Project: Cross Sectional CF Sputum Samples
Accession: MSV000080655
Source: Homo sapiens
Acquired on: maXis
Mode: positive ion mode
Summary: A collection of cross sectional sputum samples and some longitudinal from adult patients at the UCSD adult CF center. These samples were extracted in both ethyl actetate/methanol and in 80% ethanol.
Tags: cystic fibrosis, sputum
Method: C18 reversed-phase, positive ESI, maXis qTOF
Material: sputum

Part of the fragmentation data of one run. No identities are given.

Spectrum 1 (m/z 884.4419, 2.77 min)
884.4436 <100>; 579.1871 <18>; 578.6322 <18>; 419.2136 <18>; 366.1336 <17>; 601.8326 <17>; 851.5865 <17>; 796.4522 <17>; 671.8028 <16>; 226.1299 <15>; 731.9012 <15>; 746.3909 <15>; 763.3551 <15>; 185.1099 <15>; 750.3989 <15>; 876.4612 <14>; 880.9161 <14>; 580.3071 <14>; 627.3847 <13>; 657.3307 <13>; 789.3934 <13>; 203.9926 <13>; 751.7773 <12>; 749.4517 <12>; 428.2036 <12>; 852.2654 <12>; 881.4177 <12>; 136.0582 <11>

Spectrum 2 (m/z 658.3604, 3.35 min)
279.1335 <100>; 266.1450 <28>; 658.3632 <25>; 435.7588 <24>; 155.0811 <23>; 136.0768 <20>; 280.1447 <19>; 387.2316 <17>; 231.0982 <15>; 338.2031 <15>; 656.3242 <14>; 436.2463 <14>; 233.1510 <14>; 224.1375 <13>; 443.1535 <13>; 281.1396 <13>; 211.1873 <13>; 356.1877 <13>; 519.2837 <13>; 638.3054 <13>; 643.3159 <13>; 373.1979 <12>; 372.7275 <12>; 420.0690 <12>; 204.0694 <12>; 226.1419 <12>; 228.0622 <12>; 430.1806 <12>

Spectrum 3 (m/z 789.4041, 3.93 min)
229.1544 <100>; 230.1567 <19>; 628.3146 <19>; 244.0956 <15>; 559.2419 <14>; 398.1610 <14>; 741.4106 <12>; 700.2621 <11>; 478.8031 <11>; 610.3190 <11>; 652.3507 <10>; 366.1327 <10>; 583.2314 <10>; 359.2293 <10>; 279.1455 <10>; 629.3284 <10>; 261.1617 <10>; 685.0844 <9>; 786.9603 <9>; 344.1613 <9>; 621.3149 <9>; 710.3564 <9>; 339.2006 <9>; 67.9811 <9>; 259.1065 <9>; 689.8431 <9>; 138.0667 <9>; 440.1288 <9>

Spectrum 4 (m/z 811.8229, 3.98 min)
229.1531 <100>; 230.1556 <20>; 811.8122 <19>; 559.2248 <16>; 328.2267 <15>; 699.2527 <13>; 583.3333 <12>; 803.8418 <11>; 68.0189 <10>; 197.9172 <10>; 446.7642 <10>; 418.8437 <10>; 414.1335 <9>; 544.3253 <9>; 417.1407 <9>; 717.3199 <9>; 618.2172 <9>; 746.8369 <9>; 235.0804 <8>; 465.2421 <8>; 217.0985 <8>; 423.2450 <8>; 578.2693 <8>; 235.1017 <8>; 367.1397 <8>; 423.7400 <8>; 789.3494 <8>; 618.2667 <8>

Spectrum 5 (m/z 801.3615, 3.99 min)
229.1543 <100>; 230.1575 <15>; 559.2314 <14>; 584.2304 <8>; 472.2143 <8>; 699.2494 <8>; 798.3126 <7>; 312.1544 <7>; 437.2476 <6>; 799.3107 <6>; 787.3812 <6>; 340.1423 <6>; 279.1360 <6>; 62.0754 <5>; 215.0530 <5>; 147.1652 <5>; 343.1494 <5>; 458.7346 <5>; 701.2781 <5>; 560.2261 <5>; 794.3616 <5>; 120.0819 <4>; 129.1004 <4>; 567.2840 <4>; 501.1888 <4>; 675.5028 <4>; 91.8575 <4>; 700.2888 <4>

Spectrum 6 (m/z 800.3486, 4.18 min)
229.1559 <100>; 584.2145 <19>; 662.8831 <19>; 241.0892 <17>; 506.2107 <17>; 230.1581 <17>; 770.3332 <17>; 246.1218 <16>; 781.3549 <15>; 86.0959 <15>; 169.1419 <15>; 284.1308 <15>; 345.0102 <15>; 397.2057 <15>; 458.1599 <15>; 542.3327 <15>; 445.2443 <15>; 651.3207 <15>; 157.1091 <14>; 197.1237 <14>; 431.2245 <14>; 120.0819 <14>; 233.1034 <14>; 245.0737 <14>; 517.2642 <14>; 534.2843 <14>; 780.8104 <14>; 583.2852 <13>

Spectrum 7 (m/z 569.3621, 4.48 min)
229.1534 <100>; 229.1183 <47>; 201.1237 <28>; 340.2593 <28>; 439.3277 <28>; 242.1490 <27>; 342.1998 <22>; 440.3242 <20>; 328.2271 <18>; 470.2567 <18>; 214.1544 <17>; 227.1763 <17>; 230.1543 <14>; 341.2557 <13>; 173.1294 <13>; 550.3602 <13>; 112.0602 <13>; 213.1586 <13>; 283.2233 <12>; 201.1548 <12>; 129.1058 <12>; 343.2087 <12>; 341.2224 <11>; 454.3211 <11>; 84.0825 <11>; 115.0875 <11>; 470.3164 <11>; 482.2239 <11>

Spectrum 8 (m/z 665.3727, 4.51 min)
173.1278 <100>; 201.1225 <39>; 429.2891 <27>; 288.1519 <26>; 260.1904 <21>; 591.3516 <18>; 384.2260 <14>; 227.1745 <13>; 443.2457 <12>; 128.1107 <12>; 201.1549 <12>; 168.9558 <12>; 410.1904 <12>; 354.3031 <12>; 573.2987 <12>; 289.1624 <11>; 455.2285 <11>; 526.7156 <11>; 241.1942 <11>; 390.2346 <11>; 458.2577 <11>; 86.0941 <11>; 263.1040 <11>; 343.1958 <11>; 370.2315 <11>; 176.0573 <11>; 376.1778 <11>; 444.2567 <11>

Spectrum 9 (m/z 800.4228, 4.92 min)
229.1546 <100>; 230.1531 <35>; 487.2405 <23>; 458.2336 <21>; 410.2499 <20>; 683.3710 <19>; 375.6978 <19>; 486.2386 <17>; 537.2689 <16>; 682.4293 <14>; 316.1455 <13>; 423.7324 <12>; 68.9699 <12>; 682.3576 <11>; 143.1169 <11>; 705.3384 <11>; 151.0101 <11>; 231.1653 <11>; 183.1492 <11>; 374.1669 <11>; 488.2239 <11>; 508.2116 <11>; 557.8029 <11>; 189.0884 <10>; 169.1344 <10>; 186.0066 <10>; 474.7628 <10>; 206.0941 <10>

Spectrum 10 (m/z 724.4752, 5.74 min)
437.1926 <100>; 438.2009 <45>; 84.0444 <14>; 156.0795 <13>; 439.2064 <13>; 110.0746 <12>; 184.0784 <12>; 200.0909 <12>; 120.0799 <11>; 533.8257 <11>; 331.1617 <11>; 396.7983 <11>; 661.9734 <11>; 86.0942 <10>; 135.0018 <10>; 242.1433 <10>; 141.1037 <10>; 428.7766 <10>; 466.5557 <10>; 125.0669 <10>; 461.2123 <10>; 432.9359 <10>; 446.2187 <10>; 638.9561 <10>; 185.0697 <9>; 654.3591 <9>; 368.3831 <9>; 396.9489 <9>

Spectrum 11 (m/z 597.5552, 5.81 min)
310.2711 <100>; 311.2691 <21>; 419.2302 <12>; 177.1193 <11>; 129.0959 <10>; 572.9656 <10>; 559.3291 <10>; 181.1367 <9>; 307.3702 <9>; 356.8559 <9>; 371.2535 <9>; 559.1129 <9>; 352.8938 <9>; 233.1489 <8>; 491.7347 <8>; 168.0346 <8>; 310.3276 <8>; 312.8840 <8>; 226.1569 <8>; 321.8935 <8>; 323.9476 <8>; 359.2030 <8>; 402.8755 <7>; 273.0063 <7>; 103.0345 <7>; 280.8331 <7>; 288.9495 <7>; 365.0781 <7>

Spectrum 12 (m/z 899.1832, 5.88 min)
229.1526 <100>; 230.1580 <45>; 585.3339 <32>; 342.2314 <25>; 623.3435 <20>; 869.5041 <18>; 835.2144 <16>; 462.7327 <15>; 416.2155 <15>; 484.3240 <15>; 386.2092 <15>; 437.2037 <14>; 889.8308 <14>; 710.6428 <14>; 743.7868 <14>; 359.0411 <14>; 657.1528 <13>; 438.2002 <12>; 326.1662 <12>; 636.9317 <12>; 568.3829 <12>; 600.3156 <12>; 300.1568 <12>; 506.2912 <12>; 287.1546 <11>; 470.2728 <11>; 499.2929 <11>; 358.1733 <11>

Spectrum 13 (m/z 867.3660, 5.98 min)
453.1655 <100>; 437.1931 <26>; 189.1208 <11>; 376.9130 <10>; 454.1688 <10>; 104.1079 <10>; 459.1942 <9>; 150.9806 <9>; 456.1666 <9>; 286.1784 <9>; 741.0727 <9>; 211.1497 <9>; 834.0251 <9>; 415.2222 <9>; 442.8731 <9>; 662.3403 <8>; 440.2706 <8>; 191.1218 <8>; 344.1833 <8>; 682.6929 <8>; 722.3329 <8>; 283.1396 <8>; 454.4101 <8>; 424.7511 <8>; 438.1982 <8>; 451.1614 <8>; 137.0757 <7>; 146.9771 <7>

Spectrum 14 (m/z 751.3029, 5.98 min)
437.1910 <100>; 438.1952 <34>; 184.0732 <16>; 337.1069 <15>; 254.0880 <10>; 414.1980 <10>; 98.9176 <9>; 207.1164 <9>; 120.0666 <9>; 146.9843 <9>; 104.1110 <8>; 233.1488 <8>; 355.4264 <8>; 374.4124 <8>; 447.2010 <8>; 303.2089 <8>; 319.9667 <8>; 547.1625 <8>; 332.2110 <8>; 490.3337 <8>; 326.0799 <8>; 619.1068 <8>; 522.8082 <8>; 541.3005 <8>; 530.9807 <7>; 343.8368 <7>; 258.9370 <7>; 187.1440 <7>

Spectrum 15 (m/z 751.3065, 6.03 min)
437.1920 <100>; 438.1967 <24>; 490.2929 <11>; 337.1062 <8>; 439.1937 <8>; 489.1106 <7>; 285.2442 <6>; 338.3114 <6>; 431.2154 <6>; 341.3383 <6>; 244.1017 <6>; 337.1496 <6>; 140.1063 <6>; 716.2867 <6>; 616.2451 <5>; 197.1348 <5>; 386.0800 <5>; 389.3093 <5>; 525.1334 <5>; 141.1034 <5>; 314.1404 <5>; 540.1725 <5>; 219.1005 <5>; 349.8863 <5>; 512.1135 <5>; 229.1678 <5>; 277.1571 <5>; 184.0732 <5>

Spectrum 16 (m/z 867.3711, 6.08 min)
453.1666 <100>; 454.1669 <32>; 455.1662 <16>; 456.1641 <6>; 437.1951 <5>; 439.1877 <3>; 104.1083 <3>

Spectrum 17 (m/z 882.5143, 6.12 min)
468.3060 <100>; 469.3101 <46>; 437.1930 <33>; 450.2958 <26>; 104.1072 <23>; 490.2816 <19>; 380.1735 <18>; 569.8195 <17>; 491.2961 <15>; 120.0862 <15>; 185.1694 <14>; 644.2268 <14>; 611.2917 <14>; 326.1696 <14>; 104.0510 <14>; 156.0792 <12>; 258.1123 <12>; 687.1306 <12>; 438.2082 <12>; 449.2296 <12>; 469.3548 <12>; 506.2730 <12>; 696.9255 <12>; 778.9835 <12>; 435.7979 <12>; 723.7922 <11>; 370.2274 <11>; 615.1708 <11>

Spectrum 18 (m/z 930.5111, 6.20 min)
516.3075 <100>; 517.3103 <45>; 457.2326 <17>; 458.2379 <11>; 518.3123 <10>; 516.3939 <9>; 437.1906 <9>; 594.6470 <7>; 157.1640 <7>; 362.1064 <6>; 86.0960 <6>; 104.1028 <6>; 288.1190 <6>; 434.2726 <6>; 227.0788 <6>; 155.0776 <6>; 297.1955 <6>; 472.2621 <6>; 512.2086 <5>; 198.9983 <5>; 504.2985 <5>; 313.1620 <5>; 459.2330 <5>; 146.9893 <5>; 214.1154 <5>; 297.1544 <5>; 335.2765 <5>; 427.7477 <5>

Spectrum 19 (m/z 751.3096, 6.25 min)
437.1922 <100>; 337.1066 <61>; 516.3116 <35>; 361.2678 <25>; 438.1957 <25>; 184.0700 <23>; 338.1040 <17>; 163.1132 <17>; 517.3367 <17>; 215.1492 <16>; 486.1742 <15>; 198.9702 <14>; 477.3126 <14>; 423.2205 <13>; 361.3388 <13>; 494.3171 <13>; 439.2047 <13>; 173.1286 <12>; 338.2988 <12>; 339.1385 <12>; 500.9691 <12>; 517.3005 <12>; 109.1065 <11>; 711.3851 <11>; 207.0193 <11>; 523.2632 <11>; 611.5330 <11>; 129.0982 <11>

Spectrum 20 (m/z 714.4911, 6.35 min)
282.2773 <100>; 283.2816 <20>; 104.1048 <13>; 131.9552 <11>; 300.2917 <10>; 195.0943 <9>; 359.0939 <9>; 264.2680 <9>; 567.0662 <9>; 316.3219 <8>; 272.7863 <8>; 242.1430 <8>; 329.0628 <8>; 211.2052 <7>; 575.2234 <7>; 432.1994 <7>; 189.0854 <7>; 658.7796 <7>; 425.2596 <7>; 503.2158 <7>; 283.1833 <7>; 301.2966 <7>; 418.0995 <7>; 516.3058 <6>; 667.3846 <6>; 123.1136 <6>; 414.1821 <6>; 437.1768 <6>

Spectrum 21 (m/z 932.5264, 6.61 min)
518.3206 <100>; 519.3276 <32>; 459.2481 <15>; 520.3238 <10>; 101.0726 <5>; 460.2512 <5>; 86.0941 <4>; 254.2816 <4>; 506.1573 <4>; 146.9844 <4>; 285.1203 <4>; 519.3943 <4>; 340.7551 <3>; 459.3342 <3>; 445.7817 <3>; 205.0932 <3>; 104.1048 <3>; 521.3236 <3>; 566.4086 <3>; 457.2585 <3>; 184.0671 <3>; 689.4053 <3>; 171.1126 <3>

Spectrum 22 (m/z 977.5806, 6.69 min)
496.3381 <100>; 454.2917 <50>; 497.3393 <45>; 518.3190 <33>; 104.1074 <29>; 313.2730 <24>; 184.0739 <24>; 339.2899 <23>; 453.1187 <12>; 459.2488 <10>; 519.3138 <9>; 500.3416 <9>; 454.1164 <8>; 437.2798 <8>; 146.9801 <8>; 314.2814 <8>; 318.3757 <7>; 339.3492 <7>; 284.0838 <7>; 460.2513 <7>; 655.3600 <7>; 185.1938 <7>; 274.0945 <7>; 335.9244 <7>; 455.2881 <7>; 450.8871 <7>; 155.0700 <7>; 341.3127 <7>

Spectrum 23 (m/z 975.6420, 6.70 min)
496.3387 <100>; 497.3385 <29>; 498.3460 <17>; 518.3200 <14>; 184.0718 <12>; 104.1046 <10>; 454.2885 <7>; 497.4066 <6>; 185.0752 <5>; 519.3195 <5>; 460.2523 <4>; 496.4903 <4>; 281.7004 <3>; 184.1002 <3>; 480.4236 <3>; 518.4232 <3>; 339.2906 <3>; 436.2661 <3>; 519.2246 <3>; 345.8605 <3>

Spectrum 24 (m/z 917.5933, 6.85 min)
480.3069 <100>; 339.2859 <72>; 544.3342 <64>; 438.2960 <60>; 439.3011 <39>; 481.3145 <35>; 482.2537 <32>; 545.3432 <29>; 462.2901 <27>; 482.3111 <23>; 482.3584 <18>; 284.3064 <18>; 340.2902 <15>; 483.2746 <15>; 485.2622 <15>; 298.2067 <14>; 184.0741 <14>; 441.0630 <14>; 86.0941 <13>; 308.2975 <13>; 519.4268 <13>; 464.3412 <12>; 339.6689 <12>; 496.3381 <12>; 852.4851 <12>; 592.3453 <11>; 706.4296 <11>; 440.3130 <11>

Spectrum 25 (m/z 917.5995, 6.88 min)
544.3314 <100>; 438.2968 <43>; 480.3122 <42>; 339.2859 <37>; 462.2968 <37>; 523.3831 <35>; 485.0519 <29>; 747.7161 <28>; 104.1046 <27>; 486.2723 <27>; 518.3446 <26>; 483.3594 <26>; 284.9050 <25>; 504.3439 <25>; 685.1409 <24>; 403.9171 <24>; 481.3131 <24>; 522.3427 <24>; 523.3473 <23>; 282.0399 <23>; 375.4051 <23>; 852.7059 <23>; 341.2940 <22>; 439.2988 <22>; 420.2641 <22>; 482.3554 <21>; 545.3611 <21>; 207.1992 <21>

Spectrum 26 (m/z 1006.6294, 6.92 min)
522.3529 <100>; 523.3613 <39>; 544.3333 <29>; 104.1062 <18>; 480.3372 <13>; 184.0717 <12>; 482.3630 <9>; 524.3577 <8>; 546.3466 <7>; 529.2507 <7>; 339.2879 <7>; 485.2595 <7>; 504.3371 <6>; 483.3640 <6>; 524.2821 <6>; 135.0052 <6>; 545.3859 <5>; 504.4052 <5>; 1002.2311 <5>; 779.3333 <5>; 950.2291 <5>; 483.1149 <5>; 609.2538 <5>; 261.0526 <5>; 521.1597 <5>; 417.8799 <5>; 504.4722 <5>; 444.8752 <4>

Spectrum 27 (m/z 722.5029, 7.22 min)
184.0719 <100>; 133.0852 <46>; 273.2209 <30>; 291.2357 <28>; 165.0918 <22>; 147.0777 <21>; 177.1070 <20>; 148.0829 <20>; 555.2411 <16>; 167.2032 <16>; 247.2021 <16>; 89.0555 <14>; 492.7797 <14>; 176.0546 <14>; 320.7957 <13>; 140.0733 <13>; 192.1096 <13>; 284.2948 <13>; 157.1015 <13>; 337.2993 <13>; 193.1244 <13>; 253.1539 <12>; 541.8787 <12>; 308.9124 <12>; 248.2782 <12>; 623.3257 <12>; 175.0905 <12>; 403.2344 <12>

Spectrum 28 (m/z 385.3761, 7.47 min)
324.3254 <100>; 325.3300 <25>; 85.0642 <15>; 134.0829 <15>; 163.0777 <13>; 176.0679 <13>; 67.9811 <12>; 174.1502 <12>; 214.0920 <12>; 126.0892 <11>; 243.2920 <11>; 324.3654 <11>; 133.1018 <11>; 183.1167 <11>; 277.1872 <11>; 86.0996 <11>; 324.9323 <10>; 99.9028 <10>; 151.0588 <10>; 343.2695 <10>; 178.9336 <9>; 302.0679 <9>; 323.8868 <9>; 202.0779 <9>; 133.0720 <8>; 177.1034 <8>; 325.1725 <8>; 326.3314 <8>

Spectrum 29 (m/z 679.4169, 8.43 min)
679.4147 <100>; 184.0704 <13>; 349.2137 <9>; 350.2133 <6>; 323.1835 <5>; 401.2136 <5>; 185.0750 <4>; 108.0521 <4>; 267.1131 <4>; 121.0971 <4>; 260.9693 <4>; 380.2669 <4>; 186.0715 <4>; 529.2997 <4>; 347.2071 <4>; 549.3088 <4>; 414.2186 <4>; 472.2432 <4>; 196.8532 <3>; 246.8710 <3>; 325.2981 <3>; 490.2648 <3>; 668.4586 <3>; 379.2635 <3>; 389.2391 <3>; 414.4290 <3>; 109.9783 <3>; 442.2044 <3>

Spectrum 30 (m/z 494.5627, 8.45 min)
494.5682 <100>; 323.3519 <15>; 322.3479 <13>; 184.0759 <11>; 315.1563 <11>; 271.1309 <10>; 363.1702 <10>; 82.9471 <9>; 168.0785 <9>; 282.8289 <8>; 340.3471 <8>; 283.1667 <8>; 285.1874 <8>; 322.0185 <8>; 84.0825 <7>; 270.3145 <7>; 304.8036 <7>; 155.0107 <7>; 458.9902 <7>; 379.2731 <7>; 478.1426 <7>; 133.0858 <6>; 361.7396 <6>; 115.0876 <6>; 123.1158 <6>; 153.0002 <6>; 492.0260 <6>; 339.8126 <5>

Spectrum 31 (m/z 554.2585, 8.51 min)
554.2580 <100>; 419.1798 <30>; 263.1288 <16>; 164.9287 <15>; 507.1064 <12>; 377.0218 <12>; 213.1045 <12>; 240.9291 <11>; 405.1698 <11>; 80.9461 <10>; 545.1519 <10>; 546.6987 <10>; 552.0617 <10>; 120.0973 <10>; 197.0766 <9>; 295.1089 <9>; 328.8108 <9>; 357.2321 <9>; 226.0885 <9>; 296.2917 <9>; 429.9382 <9>; 82.9472 <8>; 213.1422 <8>; 305.1303 <8>; 303.1230 <8>; 525.8318 <8>; 379.2895 <8>; 491.9824 <8>

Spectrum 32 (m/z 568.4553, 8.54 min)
298.3085 <100>; 568.4575 <58>; 169.0865 <29>; 197.0801 <29>; 176.9909 <20>; 170.0924 <19>; 299.3129 <16>; 155.1058 <16>; 525.3543 <14>; 385.1636 <13>; 125.0958 <12>; 327.3490 <12>; 219.1187 <12>; 287.3101 <12>; 299.1422 <11>; 310.3369 <11>; 525.3278 <11>; 155.8288 <11>; 270.0455 <11>; 297.1681 <10>; 423.1802 <10>; 485.1848 <10>; 120.9682 <9>; 528.3420 <9>; 186.1504 <9>; 216.0953 <9>; 380.2790 <9>; 454.1060 <9>

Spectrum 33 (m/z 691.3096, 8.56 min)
184.0726 <100>; 691.3143 <39>; 185.0735 <17>; 689.5511 <14>; 186.0755 <12>; 124.9778 <9>; 313.3273 <9>; 337.0989 <9>; 188.0945 <8>; 104.1129 <8>; 160.1034 <8>; 406.0020 <8>; 429.2289 <8>; 134.0737 <7>; 337.2726 <7>; 96.8663 <7>; 257.0787 <7>; 270.9705 <7>; 309.1224 <7>; 204.1064 <7>; 206.8906 <7>; 86.0922 <7>; 177.8264 <7>; 429.3113 <6>; 315.2939 <6>; 652.0364 <6>; 184.1134 <6>; 334.1965 <6>

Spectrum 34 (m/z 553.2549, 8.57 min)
553.2532 <100>; 419.1767 <15>; 95.0106 <10>; 183.1219 <10>; 119.0845 <10>; 119.0341 <9>; 192.1730 <9>; 201.1322 <9>; 133.0994 <9>; 210.9995 <9>; 419.2096 <9>; 276.1123 <8>; 161.1261 <8>; 389.1799 <8>; 378.4080 <8>; 420.1829 <8>; 459.2921 <8>; 85.1008 <7>; 89.0593 <7>; 271.2451 <7>; 287.1005 <7>; 111.0670 <7>; 530.3533 <7>; 120.0775 <7>; 333.3351 <7>; 243.0872 <7>; 80.9477 <6>; 307.1435 <6>

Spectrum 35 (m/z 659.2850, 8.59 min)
659.2859 <100>; 104.1067 <8>; 299.9396 <8>; 395.0913 <8>; 584.2427 <7>; 532.1173 <7>; 638.3034 <7>; 132.9985 <7>; 583.2518 <7>; 319.9453 <6>; 527.1763 <6>; 250.1329 <6>; 451.1487 <6>; 582.2311 <6>; 591.2239 <6>; 635.0262 <5>; 460.1446 <5>; 528.1763 <5>; 233.1032 <5>; 391.1658 <5>; 513.1667 <5>; 639.2988 <5>; 462.1937 <5>; 267.1421 <5>; 470.1384 <5>; 130.0983 <5>; 315.0148 <5>; 127.0284 <5>

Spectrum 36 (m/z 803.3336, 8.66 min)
184.0733 <100>; 186.0825 <38>; 659.2931 <33>; 168.0464 <26>; 146.9821 <24>; 169.0387 <23>; 185.0739 <21>; 260.9533 <21>; 181.1182 <19>; 86.0960 <18>; 241.1111 <17>; 346.9777 <17>; 285.0869 <16>; 379.9880 <16>; 597.4962 <16>; 678.7883 <16>; 232.9003 <15>; 388.2986 <15>; 109.1003 <15>; 167.0416 <15>; 322.1329 <15>; 545.4441 <15>; 565.0944 <15>; 361.2786 <15>; 187.0546 <14>; 203.1704 <14>; 765.4230 <13>; 778.9625 <13>

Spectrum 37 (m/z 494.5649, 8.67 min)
494.5624 <100>; 270.3155 <19>; 363.1753 <12>; 242.2786 <11>; 184.0743 <11>; 307.1132 <10>; 401.8754 <9>; 441.2274 <8>; 374.7788 <8>; 287.0272 <8>; 167.0417 <8>; 322.3580 <8>; 268.3072 <7>; 99.1216 <7>; 128.9561 <7>; 167.0931 <7>; 160.0280 <7>; 184.8914 <7>; 340.3410 <6>; 320.3410 <6>; 244.2950 <6>; 356.0234 <6>; 361.2979 <5>; 125.0580 <5>; 148.0712 <5>; 178.9498 <5>; 364.1753 <5>; 414.3123 <5>

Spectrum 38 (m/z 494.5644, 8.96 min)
494.5649 <100>; 251.0459 <10>; 95.0263 <5>; 475.2608 <5>; 270.3296 <5>; 111.1174 <4>; 441.2172 <4>; 162.9052 <4>; 157.0570 <4>; 287.1414 <4>; 184.0704 <4>; 408.6864 <4>; 135.1301 <4>; 363.1969 <4>; 417.8153 <3>; 168.0786 <3>; 324.8753 <3>; 81.9364 <3>; 110.0722 <3>; 251.0711 <3>; 231.0745 <3>; 280.6935 <3>; 431.1465 <3>; 229.1867 <3>; 451.9224 <3>; 241.0802 <3>; 242.2854 <3>; 464.4881 <3>

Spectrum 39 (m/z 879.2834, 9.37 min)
471.1027 <100>; 184.0715 <48>; 473.1020 <21>; 472.1078 <19>; 151.0419 <14>; 474.0970 <13>; 778.5464 <12>; 238.9552 <11>; 294.9346 <10>; 505.2500 <10>; 421.2560 <10>; 603.5382 <10>; 794.5864 <10>; 819.5845 <10>; 709.7853 <10>; 217.0635 <9>; 531.0640 <9>; 475.1093 <9>; 576.5311 <9>; 581.2279 <9>; 735.5318 <9>; 286.0443 <9>; 516.4640 <9>; 567.1992 <9>; 601.4923 <9>; 584.2253 <9>; 307.9214 <8>; 339.2852 <8>

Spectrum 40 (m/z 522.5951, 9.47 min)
522.5964 <100>; 520.5756 <15>; 184.0722 <12>; 381.3363 <12>; 216.0100 <12>; 244.2819 <11>; 300.2805 <10>; 256.2027 <10>; 350.3698 <10>; 270.3291 <10>; 260.8180 <10>; 268.3000 <10>; 90.9736 <9>; 410.8869 <9>; 382.3665 <9>; 520.3564 <9>; 117.0923 <9>; 265.7499 <9>; 243.8719 <9>; 184.8963 <8>; 201.0476 <7>; 319.2594 <7>; 162.0485 <7>; 300.1566 <7>; 254.8141 <6>; 478.5289 <6>; 351.3939 <6>; 498.4666 <6>

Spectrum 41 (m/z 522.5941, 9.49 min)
522.5939 <100>; 184.0753 <22>; 252.8724 <22>; 184.8862 <17>; 186.8910 <13>; 270.2913 <13>; 210.8781 <13>; 95.0842 <13>; 138.8994 <12>; 203.9215 <12>; 140.0380 <12>; 268.2900 <12>; 98.9828 <11>; 161.0806 <11>; 168.0396 <11>; 90.9717 <11>; 163.9926 <10>; 465.2262 <10>; 284.1807 <10>; 317.0927 <10>; 452.2764 <10>; 520.3924 <10>; 186.9943 <10>; 219.0886 <10>; 182.8878 <10>; 190.0115 <9>; 149.1346 <9>; 204.8935 <9>

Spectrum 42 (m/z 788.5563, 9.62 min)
184.0726 <100>; 729.4775 <17>; 603.5314 <10>; 185.0713 <10>; 605.5546 <10>; 733.5229 <8>; 788.5508 <8>; 146.9808 <7>; 731.5061 <7>; 184.1071 <6>; 731.4573 <6>; 601.5107 <6>; 125.0092 <5>; 185.1085 <5>; 384.1463 <5>; 312.2943 <5>; 133.1021 <5>; 167.0392 <5>; 419.2191 <5>; 186.0830 <5>; 332.1069 <5>; 521.3336 <5>; 351.3019 <5>; 727.5457 <5>; 87.0450 <4>; 604.5405 <4>; 80.9248 <4>; 376.8485 <4>

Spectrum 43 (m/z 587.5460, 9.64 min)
587.5502 <100>; 527.3552 <18>; 262.9514 <15>; 321.1489 <14>; 149.1323 <13>; 332.2188 <13>; 423.3068 <13>; 439.3416 <12>; 462.3869 <12>; 281.3333 <12>; 399.2850 <11>; 492.5335 <11>; 172.1701 <11>; 343.3178 <11>; 585.3474 <11>; 158.9686 <11>; 301.1292 <11>; 181.1691 <10>; 184.8885 <10>; 407.3253 <10>; 243.8445 <10>; 518.4319 <10>; 521.8641 <10>; 311.2479 <9>; 419.3243 <9>; 374.0938 <9>; 487.4116 <9>; 527.2320 <9>

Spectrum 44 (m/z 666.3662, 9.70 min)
621.3082 <100>; 509.1826 <53>; 622.3154 <48>; 565.2496 <43>; 433.1552 <42>; 510.1851 <31>; 271.2036 <31>; 279.1097 <28>; 223.0506 <24>; 189.1646 <15>; 643.2889 <15>; 147.1158 <14>; 335.1682 <14>; 566.2526 <14>; 280.1254 <13>; 215.1389 <13>; 623.3099 <13>; 336.1811 <13>; 453.1217 <12>; 511.1929 <11>; 131.1594 <10>; 185.8870 <9>; 200.9237 <9>; 478.4422 <9>; 211.0487 <9>; 216.1387 <9>; 215.0791 <9>; 241.0661 <9>

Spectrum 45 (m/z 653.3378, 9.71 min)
447.1676 <100>; 353.1859 <41>; 653.3372 <37>; 147.0200 <35>; 417.1628 <33>; 259.0107 <30>; 117.0107 <30>; 621.2890 <25>; 447.2263 <23>; 165.0305 <21>; 245.0954 <20>; 651.3978 <18>; 448.1640 <16>; 361.1233 <16>; 324.1801 <16>; 650.4929 <15>; 101.0585 <14>; 144.0897 <14>; 310.2277 <14>; 158.9634 <14>; 216.0832 <14>; 241.0491 <14>; 135.0092 <14>; 211.0519 <14>; 509.1828 <14>; 378.1066 <14>; 622.3126 <14>; 189.0320 <13>

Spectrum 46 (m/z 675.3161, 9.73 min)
675.3157 <100>; 184.0712 <18>; 205.1070 <15>; 495.3156 <14>; 307.0527 <13>; 149.0269 <13>; 323.1375 <13>; 354.1882 <12>; 621.3079 <12>; 147.0131 <12>; 416.2473 <12>; 82.9488 <12>; 167.0308 <12>; 90.0620 <11>; 185.0854 <11>; 206.1246 <11>; 216.9371 <11>; 353.1753 <11>; 473.3460 <11>; 286.3126 <10>; 413.2554 <10>; 172.0367 <10>; 140.9003 <10>; 233.0271 <10>; 162.0433 <10>; 178.1311 <10>; 190.9238 <9>; 610.1366 <9>

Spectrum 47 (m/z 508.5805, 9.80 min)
508.5827 <100>; 133.0793 <18>; 85.0993 <15>; 492.5636 <15>; 161.0965 <14>; 123.1161 <14>; 313.0116 <14>; 308.8787 <13>; 282.2797 <12>; 177.1596 <12>; 219.1750 <12>; 269.2463 <11>; 384.1855 <11>; 421.2447 <11>; 506.5632 <11>; 184.0708 <11>; 279.1542 <11>; 446.3917 <11>; 185.8985 <11>; 286.3039 <10>; 184.8943 <10>; 247.1185 <10>; 363.7814 <10>; 373.9408 <10>; 430.2646 <10>; 381.2959 <10>; 172.1679 <10>; 327.1877 <10>

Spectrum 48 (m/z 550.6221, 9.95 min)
550.6243 <100>; 308.2674 <16>; 270.2777 <16>; 423.1970 <16>; 345.1661 <15>; 87.9767 <14>; 188.2421 <13>; 218.9483 <13>; 162.0541 <13>; 311.2273 <13>; 269.2721 <12>; 295.9191 <12>; 296.2509 <11>; 339.2016 <11>; 515.0976 <11>; 284.3192 <11>; 548.5973 <11>; 210.0483 <11>; 253.9303 <11>; 396.1931 <11>; 299.0985 <11>; 492.5475 <11>; 377.3948 <10>; 256.8148 <10>; 377.3001 <10>; 214.0677 <10>; 147.0137 <9>; 414.2680 <9>

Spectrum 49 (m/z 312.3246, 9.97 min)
312.3235 <100>; 231.1232 <16>; 227.0942 <15>; 215.1381 <12>; 272.1570 <12>; 165.1077 <12>; 256.1316 <11>; 213.1105 <11>; 184.9266 <11>; 135.0010 <11>; 135.0633 <10>; 109.0029 <10>; 175.0332 <9>; 295.2117 <9>; 289.1024 <9>; 184.8888 <8>; 253.1422 <8>; 149.0697 <8>; 230.1421 <8>; 211.8471 <8>; 112.1005 <7>; 176.0631 <6>; 255.1329 <6>; 254.1395 <5>; 281.1137 <5>; 167.0341 <5>

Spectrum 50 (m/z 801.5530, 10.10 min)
219.1729 <100>; 184.0716 <71>; 621.4828 <15>; 745.4833 <14>; 219.2136 <14>; 185.0778 <14>; 576.6149 <13>; 220.1734 <13>; 798.5479 <13>; 127.0869 <12>; 280.0678 <12>; 281.1201 <12>; 186.0771 <12>; 186.1205 <12>; 156.9873 <11>; 242.8491 <11>; 445.2785 <11>; 742.5541 <11>; 226.9502 <11>; 369.8152 <11>; 146.9794 <10>; 760.5472 <10>; 798.6391 <10>; 221.1361 <10>; 283.0265 <10>; 500.6671 <10>; 622.4731 <10>; 748.5720 <10>

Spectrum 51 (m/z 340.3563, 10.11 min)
340.3584 <100>; 294.9010 <14>; 296.1448 <12>; 133.0999 <12>; 209.1389 <11>; 211.0580 <11>; 189.0176 <11>; 162.1073 <9>; 270.3189 <9>; 116.1053 <8>; 81.0697 <8>; 202.1350 <8>; 285.1780 <8>; 204.1524 <8>; 88.0681 <8>; 114.0941 <8>; 282.1446 <7>; 163.0705 <7>; 292.6794 <7>; 297.1534 <7>; 244.1771 <6>; 279.1407 <6>; 320.7256 <4>; 93.0697 <4>
